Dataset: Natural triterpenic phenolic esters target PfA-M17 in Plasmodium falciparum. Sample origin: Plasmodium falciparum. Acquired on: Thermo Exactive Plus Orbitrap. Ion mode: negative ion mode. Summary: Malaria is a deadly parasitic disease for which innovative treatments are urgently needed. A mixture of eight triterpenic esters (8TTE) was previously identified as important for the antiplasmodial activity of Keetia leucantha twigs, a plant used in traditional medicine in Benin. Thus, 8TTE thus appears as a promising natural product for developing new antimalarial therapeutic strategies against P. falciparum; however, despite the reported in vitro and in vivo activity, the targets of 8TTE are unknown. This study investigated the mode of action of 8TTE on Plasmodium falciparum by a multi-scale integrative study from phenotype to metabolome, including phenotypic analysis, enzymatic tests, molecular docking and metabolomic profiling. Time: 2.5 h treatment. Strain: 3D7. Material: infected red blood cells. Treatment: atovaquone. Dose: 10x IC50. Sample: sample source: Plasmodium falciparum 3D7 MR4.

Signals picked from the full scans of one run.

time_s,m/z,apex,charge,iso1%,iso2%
1292,855.786,2.9e6,1,56,16
1292,533.414,2.0e6,1,28,-
1292,532.418,1.0e6,-,-,-
1292,503.423,6.7e5,1,35,-
1292,459.335,6.1e5,1,27,34
1292,775.549,4.6e5,1,49,-
1292,711.661,6.0e5,1,44,-
1292,509.393,4.7e5,-,-,-
1294,345.281,1.7e6,1,20,-
1294,324.254,1.1e6,1,20,-
1294,522.283,7.4e5,1,26,-
1294,420.276,6.3e5,1,24,-
1294,492.405,5.4e5,1,26,-
1294,346.240,1.4e6,1,17,-
1294,286.238,1.1e6,1,17,-
1295,266.212,5.4e5,1,18,-
1296,338.270,9.5e5,1,23,-
1296,373.270,8.2e5,1,18,14
1297,354.265,6.0e5,-,-,-
1297,379.296,5.8e5,1,23,-
1298,399.286,5.6e5,1,18,-
1298,459.307,4.7e5,1,22,-
1298,475.392,3.7e6,1,26,3
1298,299.270,1.3e6,1,20,-
1298,455.421,1.2e6,1,28,-
1298,474.396,9.4e5,-,-,-
1298,519.399,8.3e5,1,26,-
1298,445.328,5.0e5,1,23,-
1299,359.291,3.1e6,-,-,-
1299,428.312,2.7e6,1,23,-
1299,435.322,7.3e5,1,28,-
1299,459.336,6.6e5,1,25,30
1299,468.333,6.3e5,1,26,-
1300,423.359,4.4e5,1,26,-
1300,272.223,1.0e6,1,16,-
1301,360.295,6.5e5,-,-,-
1302,421.307,7.1e5,1,23,-
1304,385.343,2.0e6,1,26,-
1304,427.317,4.8e5,-,-,-
1305,469.401,6.4e5,1,29,-
1305,500.278,4.7e5,1,28,-
1305,382.296,6.1e5,1,22,-
1306,385.307,8.7e5,1,23,-
1307,281.248,1.6e6,1,21,-
1307,521.396,1.1e6,1,32,-
1307,484.375,8.4e5,1,28,-
1308,485.359,1.7e6,1,28,5
1309,434.290,1.6e6,1,27,-
1309,334.239,1.2e6,1,19,-
1310,406.344,9.0e5,1,26,-
1310,455.349,7.4e5,1,27,-
1311,455.385,1.6e6,1,28,-
1311,373.307,4.5e5,1,23,-
1311,411.323,3.5e6,1,24,3
1311,471.380,2.0e6,1,28,5
1311,339.301,5.6e5,1,20,-
1312,395.364,7.2e5,1,28,-
1312,447.335,8.4e5,1,27,28
1312,317.212,7.1e5,-,-,-
1312,384.254,6.3e5,1,31,-
1312,387.323,4.4e5,-,-,-
1313,498.354,5.3e5,1,26,-
1313,415.354,1.9e6,1,25,-
1314,533.414,1.8e6,-,-,-
1314,503.423,6.3e5,1,28,-
1315,488.411,3.0e6,-,-,-
1315,855.786,2.4e6,1,57,16
1315,783.693,1.1e6,1,52,14
1315,765.682,9.6e5,1,51,10
1315,532.418,8.8e5,-,-,-
1316,748.520,1.8e6,-,-,-
1316,394.332,1.6e6,1,22,-
1316,337.286,6.0e5,1,23,-
1316,534.417,4.9e5,1,19,-
1316,400.306,3.3e6,1,22,3
1317,391.273,2.6e6,1,23,33
1317,443.348,4.5e5,1,26,-
1318,747.517,4.0e6,-,-,-
1318,449.338,1.3e6,1,27,-
1318,483.380,1.2e6,1,27,-
1318,429.332,6.2e5,1,25,-
1318,455.421,4.9e5,1,27,-
1319,370.259,6.8e5,1,20,-
1320,497.396,6.0e5,1,28,-
1320,492.405,9.6e5,1,33,-
1320,528.273,4.7e5,1,29,-
1321,466.365,7.7e5,1,28,-
1321,395.291,4.6e5,1,26,-
1324,434.291,1.1e6,1,26,-
1324,457.401,1.1e6,1,28,11
1324,386.270,9.3e5,1,27,-
1324,354.265,7.2e5,1,22,-
1324,568.505,6.0e5,1,36,-
1325,526.458,1.6e6,1,32,6
1325,357.312,6.1e5,1,25,-
1327,441.369,1.1e6,1,28,-
1327,387.323,7.7e5,-,-,-
1327,430.328,4.3e5,1,18,-
1328,417.325,4.8e5,1,24,28
1329,469.437,5.9e5,1,28,-
1331,599.320,7.2e5,1,31,-
1332,326.270,8.5e5,1,22,-
1334,395.364,4.7e5,1,24,-
1335,299.201,6.4e5,1,23,-
1335,524.299,4.7e5,1,27,-
1337,447.336,2.2e6,1,26,28
1337,400.306,2.1e6,1,22,3
1337,457.401,2.0e6,1,30,4
1337,424.262,1.1e6,1,29,30
1337,511.304,9.5e5,1,25,-
1337,388.286,8.3e5,1,26,-
1338,411.359,4.7e6,1,27,3
1339,345.276,4.6e6,1,22,2
1339,434.291,4.5e5,1,30,-
1339,337.286,9.6e5,1,23,-
1339,401.338,5.2e5,1,24,-
1339,469.400,4.6e5,1,31,-
1341,372.254,5.8e5,1,23,-
1341,528.474,5.4e5,1,35,-
1341,385.343,4.7e5,1,23,-
1342,432.384,6.5e5,1,33,-
1343,445.320,5.8e5,1,24,21
1344,469.364,2.0e6,1,29,4
1344,466.365,6.2e5,1,28,-
